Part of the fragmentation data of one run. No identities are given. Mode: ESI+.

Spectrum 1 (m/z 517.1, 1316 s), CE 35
499.1=1000, 337.3=12, 355.2=11, 163.2=10
507.6=10, 508.4=10

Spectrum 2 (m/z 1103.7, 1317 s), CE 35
665.3=1000, 666.3=309, 1043.5=301, 1083.6=191
647.4=175, 1084.7=144, 1044.5=124, 892.6=100
485.3=94, 893.3=78, 648.4=69, 486.4=68
891.9=64, 607.5=55, 339.2=52, 608.4=51
667.4=51, 391.4=43, 834.6=41, 632.3=33
833.9=32, 1085.6=31, 504.3=30, 970.5=28
487.2=27, 609.6=24, 372.4=24, 859.5=24

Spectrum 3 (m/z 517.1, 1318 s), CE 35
499.1=1000

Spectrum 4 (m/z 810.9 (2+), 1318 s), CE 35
736.6=1000, 680.0=781, 1164.6=230, 737.6=210
722.6=201, 666.1=190, 788.0=153, 1165.5=121
681.0=111, 1065.6=107, 793.3=89, 1221.5=82
1166.6=65, 1222.7=56, 1066.7=55, 723.5=53
727.8=48, 994.4=46, 794.2=45, 666.9=39
456.3=34, 789.1=33, 1223.5=32, 439.3=31
728.6=29, 780.4=27, 308.2=25, 611.9=22

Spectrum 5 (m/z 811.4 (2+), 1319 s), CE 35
680.2=1000, 737.1=951, 736.4=910, 1164.6=277
788.3=242, 722.7=241, 666.2=240, 681.1=236
1165.6=177, 1221.6=149, 1065.6=118, 793.2=116
738.1=106, 728.1=90, 1222.6=86, 1066.6=84
794.2=74, 789.4=70, 994.6=65, 1166.6=56
682.2=52, 308.2=45, 667.0=43, 723.4=38
555.4=35, 995.6=31, 1223.8=30, 1358.8=27

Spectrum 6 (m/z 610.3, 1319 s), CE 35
397.3=1000, 448.3=917, 398.3=265, 577.3=243
449.3=235, 195.2=159, 436.2=138, 365.3=112
236.2=84, 578.4=83, 368.3=75, 396.3=43
395.2=42, 399.4=40, 450.3=35, 196.2=34
592.4=34, 434.2=32, 174.2=32, 591.4=30
366.3=28, 224.2=27, 437.3=27, 593.2=26
560.4=25, 348.2=24, 336.4=22, 579.4=20

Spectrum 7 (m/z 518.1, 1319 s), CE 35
499.1=1000, 500.2=140, 163.1=14, 337.2=11

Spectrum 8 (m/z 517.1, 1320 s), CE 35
499.2=1000, 163.1=12

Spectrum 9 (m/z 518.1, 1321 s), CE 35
499.1=1000, 500.1=120, 337.1=18, 163.1=11

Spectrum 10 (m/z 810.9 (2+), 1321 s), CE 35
736.7=1000, 679.8=347, 680.6=283, 666.1=164
788.1=155, 722.6=155, 737.6=154, 1164.6=146
1165.6=129, 1221.6=100, 1065.5=98, 727.9=75
1222.6=62, 994.5=56, 794.2=56, 793.0=50
789.2=44, 723.6=40, 1166.7=39, 1066.5=39
667.1=38, 308.2=35, 1358.8=28, 681.4=28
609.5=25, 995.6=24, 682.7=23, 780.5=20

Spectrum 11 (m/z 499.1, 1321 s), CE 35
163.1=1000, 319.2=980, 320.3=174, 164.1=107
145.1=64, 337.2=27

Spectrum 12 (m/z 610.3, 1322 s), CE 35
397.3=1000, 448.3=902, 449.3=272, 577.3=235
398.3=191, 368.2=131, 195.2=130, 365.3=128
436.1=115, 578.4=74, 236.2=69, 366.3=49
437.1=37, 224.2=32, 399.4=32, 395.4=32
450.2=31, 192.2=27, 434.4=27, 593.3=24
591.6=24, 369.3=23, 174.1=21, 592.4=19
380.3=18, 348.3=17, 336.4=16, 381.4=16

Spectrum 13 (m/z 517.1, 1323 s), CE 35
499.1=1000, 163.0=11

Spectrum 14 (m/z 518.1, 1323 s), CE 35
499.1=1000, 500.2=114, 163.2=12, 337.2=11

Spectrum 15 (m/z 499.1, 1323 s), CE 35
319.1=1000, 163.0=988, 320.1=135, 164.1=78
145.1=55, 337.1=21

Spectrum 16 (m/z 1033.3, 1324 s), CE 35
499.2=1000, 516.4=197, 997.1=195, 725.9=190
823.4=136, 498.6=118, 905.0=115, 926.9=98
853.1=90, 977.7=90, 1014.4=82, 1015.6=75
835.4=75, 1013.1=74, 723.8=66, 517.0=65
936.9=62, 773.1=61, 900.3=58, 877.3=58
706.6=55, 929.3=53, 679.4=49, 739.1=38
774.2=36, 398.3=36, 389.0=34, 842.7=33

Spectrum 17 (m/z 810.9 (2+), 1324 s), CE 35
736.6=1000, 680.1=678, 737.6=187, 666.2=164
722.8=150, 1164.6=135, 681.1=117, 793.8=112
1165.6=105, 1221.7=98, 788.6=97, 1065.5=95
787.9=79, 1222.7=74, 1166.7=46, 727.6=43
1066.7=37, 994.6=35, 995.6=32, 667.0=31
724.0=27, 728.5=26, 714.9=23, 657.6=22
789.4=21, 794.7=20, 308.3=18, 691.2=16

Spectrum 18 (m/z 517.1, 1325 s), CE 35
499.1=1000, 337.2=11, 163.1=11

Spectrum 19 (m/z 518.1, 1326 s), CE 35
499.2=1000, 500.2=28, 337.2=10

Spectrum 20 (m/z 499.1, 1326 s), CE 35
319.1=1000, 163.0=906, 320.2=164, 164.2=77
145.1=48, 337.1=27

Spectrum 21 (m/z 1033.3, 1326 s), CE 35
499.2=1000, 997.1=430, 860.3=245, 517.0=245
678.9=217, 926.9=217, 823.9=133, 887.1=121
1014.7=115, 899.4=105, 1015.8=98, 922.9=82
673.3=79, 805.6=79, 1016.7=72, 521.1=65
773.2=63, 822.9=58, 434.8=56, 337.4=56
854.0=49, 840.2=48, 469.2=47, 319.2=44
851.0=41, 415.5=40, 661.0=36, 812.7=30

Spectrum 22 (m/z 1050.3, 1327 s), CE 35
499.1=1000, 516.8=150, 319.2=43, 1015.3=26
527.3=23, 1012.6=18, 791.7=17, 678.6=14
500.0=11, 741.2=11

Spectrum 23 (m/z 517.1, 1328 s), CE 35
499.1=1000, 163.1=11

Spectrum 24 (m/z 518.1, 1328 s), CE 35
499.2=1000, 500.1=75, 163.1=11

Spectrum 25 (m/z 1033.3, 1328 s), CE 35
499.0=1000, 676.0=101, 919.6=90, 979.0=81
997.2=75, 887.1=75, 482.2=72, 710.9=69
1003.4=66, 759.3=64, 1012.9=62, 481.0=62
661.1=58, 853.3=58, 1000.6=55, 868.5=55
399.3=52, 416.5=50, 774.1=48, 337.2=48
869.2=44, 679.0=43, 950.8=41, 807.3=37
835.0=31, 414.4=28, 413.6=28, 1014.5=27

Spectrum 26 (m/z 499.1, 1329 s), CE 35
319.1=1000, 163.1=931, 320.2=153, 164.1=69
145.1=43

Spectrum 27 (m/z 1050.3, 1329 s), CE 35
499.2=1000, 823.2=233, 914.7=226, 517.0=194
1017.2=169, 821.9=121, 678.9=107, 885.0=100
959.5=85, 1015.2=82, 716.6=79, 967.4=66
854.9=62, 534.4=60, 1006.1=58, 840.8=54
951.8=52, 1034.7=50, 940.2=44, 941.5=41
363.0=40, 533.3=33, 453.4=33, 934.8=24
980.4=22, 887.5=21, 593.3=19, 794.3=15

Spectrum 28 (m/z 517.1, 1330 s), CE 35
499.1=1000

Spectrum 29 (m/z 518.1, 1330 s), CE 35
499.1=1000, 500.2=91

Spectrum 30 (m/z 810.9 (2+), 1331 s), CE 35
736.6=1000, 680.6=317, 679.9=293, 1164.6=178
788.2=178, 737.6=170, 722.7=143, 1165.6=106
665.9=92, 1065.5=77, 1221.6=73, 793.5=65
1222.6=64, 666.6=61, 727.6=59, 681.6=57
994.5=52, 723.6=50, 1066.5=42, 792.8=39
1166.7=36, 788.9=30, 308.2=26, 794.5=25
439.2=22, 728.5=19, 713.8=18, 995.5=17

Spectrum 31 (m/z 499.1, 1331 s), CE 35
319.1=1000, 163.1=839, 320.1=128, 164.1=82
145.1=40, 337.2=14

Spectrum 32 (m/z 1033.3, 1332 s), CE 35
1014.4=1000, 967.3=850, 950.9=607, 499.0=462
414.0=452, 414.9=448, 515.1=413, 678.8=395
1015.4=330, 917.8=308, 717.1=306, 866.5=295
661.1=295, 708.6=281, 303.3=256, 577.2=253
1008.4=246, 337.5=223, 387.2=212, 787.8=196
738.2=188, 840.3=177, 539.5=162, 319.2=149
396.6=136, 854.3=108, 878.6=76, 709.7=65

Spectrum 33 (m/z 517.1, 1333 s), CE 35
499.1=1000, 337.2=13

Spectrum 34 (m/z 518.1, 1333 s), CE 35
499.1=1000, 500.1=187, 163.1=12

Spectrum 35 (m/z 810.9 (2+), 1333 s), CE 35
680.1=1000, 736.4=990, 737.1=908, 722.7=284
1164.7=276, 666.6=235, 1165.6=212, 681.1=206
788.6=195, 1065.5=154, 1221.6=152, 787.9=151
793.2=147, 665.8=127, 727.8=117, 1066.6=103
1166.6=89, 994.5=87, 1222.6=85, 738.0=73
794.0=65, 538.4=55, 723.6=49, 308.4=46
735.7=41, 789.5=41, 1223.5=38, 728.6=36

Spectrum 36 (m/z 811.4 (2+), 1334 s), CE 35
736.6=1000, 680.1=529, 737.6=214, 1164.6=188
666.2=182, 788.1=171, 722.6=161, 680.9=119
1165.6=116, 1065.6=75, 1221.6=73, 793.2=67
1222.6=62, 794.2=52, 727.6=51, 1066.6=44
994.4=41, 1166.6=38, 789.0=36, 728.3=35
681.5=34, 723.7=27, 308.2=23, 1223.5=22
671.5=20, 456.2=19, 780.2=18, 1067.6=17

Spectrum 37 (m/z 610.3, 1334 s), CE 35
448.3=1000, 397.3=957, 398.3=247, 577.4=228
449.3=195, 195.1=170, 365.3=140, 436.3=107
368.4=106, 578.4=87, 396.6=82, 236.3=76
450.3=56, 435.7=45, 592.3=44, 395.4=40
366.3=39, 174.2=37, 579.3=32, 434.4=30
399.4=29, 437.2=28, 336.3=26, 369.3=26
380.3=23, 591.4=22, 224.3=20, 590.7=16

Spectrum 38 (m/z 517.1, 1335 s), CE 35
499.1=1000, 337.3=16, 507.0=11, 355.0=11
163.0=10

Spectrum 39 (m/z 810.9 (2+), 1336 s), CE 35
736.6=1000, 680.1=713, 1164.6=204, 737.5=204
666.2=190, 722.6=154, 1165.6=119, 787.9=115
1065.5=105, 788.7=91, 1221.6=88, 681.1=84
793.6=75, 1222.7=71, 727.7=55, 738.1=53
1066.6=50, 308.1=43, 667.0=42, 994.5=37
728.5=34, 792.7=34, 1166.6=32, 779.1=31
439.2=26, 682.3=26, 555.2=24, 1223.8=22

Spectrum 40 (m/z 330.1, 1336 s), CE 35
312.1=1000

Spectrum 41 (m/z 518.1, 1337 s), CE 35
499.1=1000, 500.2=257, 163.2=20, 337.1=13

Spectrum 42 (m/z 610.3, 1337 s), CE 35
448.2=1000, 397.2=995, 398.3=256, 449.3=243
577.4=241, 195.2=179, 436.2=156, 365.2=116
368.3=112, 236.1=93, 578.4=92, 366.2=53
450.3=50, 399.3=37, 395.3=37, 592.3=35
404.3=34, 437.3=34, 434.4=33, 224.2=30
367.2=25, 369.2=25, 591.1=23, 174.2=22
353.3=22, 348.1=22, 593.5=21, 192.1=19

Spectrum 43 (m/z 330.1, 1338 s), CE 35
312.1=1000

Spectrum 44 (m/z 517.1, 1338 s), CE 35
499.1=1000, 500.3=30, 163.1=26, 354.7=11
507.1=10

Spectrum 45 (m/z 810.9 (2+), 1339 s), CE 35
736.6=1000, 680.1=667, 737.6=218, 666.1=182
1164.6=169, 722.6=154, 1165.6=125, 788.0=117
681.0=112, 727.8=98, 788.7=91, 1065.6=74
1221.6=72, 793.0=71, 793.9=71, 1066.5=58
1222.6=57, 667.1=55, 994.5=50, 1166.7=40
657.3=34, 713.9=27, 723.5=26, 308.2=24
626.4=22, 1223.6=22, 439.3=22, 538.2=21

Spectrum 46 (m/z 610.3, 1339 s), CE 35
397.3=1000, 448.3=977, 398.4=243, 577.3=236
449.3=220, 436.2=154, 195.2=134, 365.3=118
368.2=94, 578.4=86, 236.2=72, 366.3=53
450.2=49, 591.3=34, 437.2=30, 399.4=29
224.2=28, 369.4=28, 592.3=26, 434.3=26
579.4=26, 174.2=26, 348.3=25, 395.3=23
413.4=22, 364.7=21, 380.3=20, 404.4=18

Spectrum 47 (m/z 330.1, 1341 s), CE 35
312.2=1000, 313.2=14

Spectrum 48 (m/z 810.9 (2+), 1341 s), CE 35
736.6=1000, 679.8=373, 680.5=360, 737.6=234
722.6=191, 1164.5=184, 788.1=159, 666.1=153
1165.6=119, 1065.5=81, 1221.6=81, 994.6=74
727.7=72, 793.7=65, 1066.5=55, 789.0=55
1222.7=54, 723.5=52, 1166.7=46, 793.0=43
681.6=39, 667.1=37, 308.3=32, 794.6=32
439.4=28, 538.3=27, 728.6=26, 626.4=24

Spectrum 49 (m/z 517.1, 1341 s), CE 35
499.2=1000, 163.1=36, 500.2=27, 355.0=21
337.2=18, 378.2=10

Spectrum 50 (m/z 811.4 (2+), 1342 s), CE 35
736.6=1000, 680.1=633, 737.6=207, 1164.6=202
788.2=168, 666.1=166, 681.1=152, 722.6=132
1165.6=96, 1065.6=90, 793.2=84, 1221.6=81
727.7=65, 1222.5=61, 789.1=58, 1066.6=53
1166.6=49, 723.6=45, 793.9=44, 994.4=43
728.4=30, 667.2=26, 1223.9=24, 308.3=22
456.3=21, 671.5=20, 538.3=18, 995.5=16

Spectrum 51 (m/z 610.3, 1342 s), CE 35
397.2=1000, 448.3=905, 398.3=236, 449.3=231
577.3=221, 195.1=176, 365.2=141, 368.2=124
436.2=119, 578.3=82, 236.3=78, 366.3=36
591.3=34, 450.2=34, 399.4=33, 592.3=29
224.3=28, 437.3=25, 336.3=25, 395.2=23
413.4=23, 434.2=23, 369.4=23, 174.1=22
579.3=20, 196.1=20, 381.4=18, 593.3=18

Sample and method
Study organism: Solanum melongena
Mass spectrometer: LTQ-FT (Thermo Fisher Scientific)
Run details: tissue: peel of fruit; organism: Solanum melongena; cultivar: Senryounigou
Project: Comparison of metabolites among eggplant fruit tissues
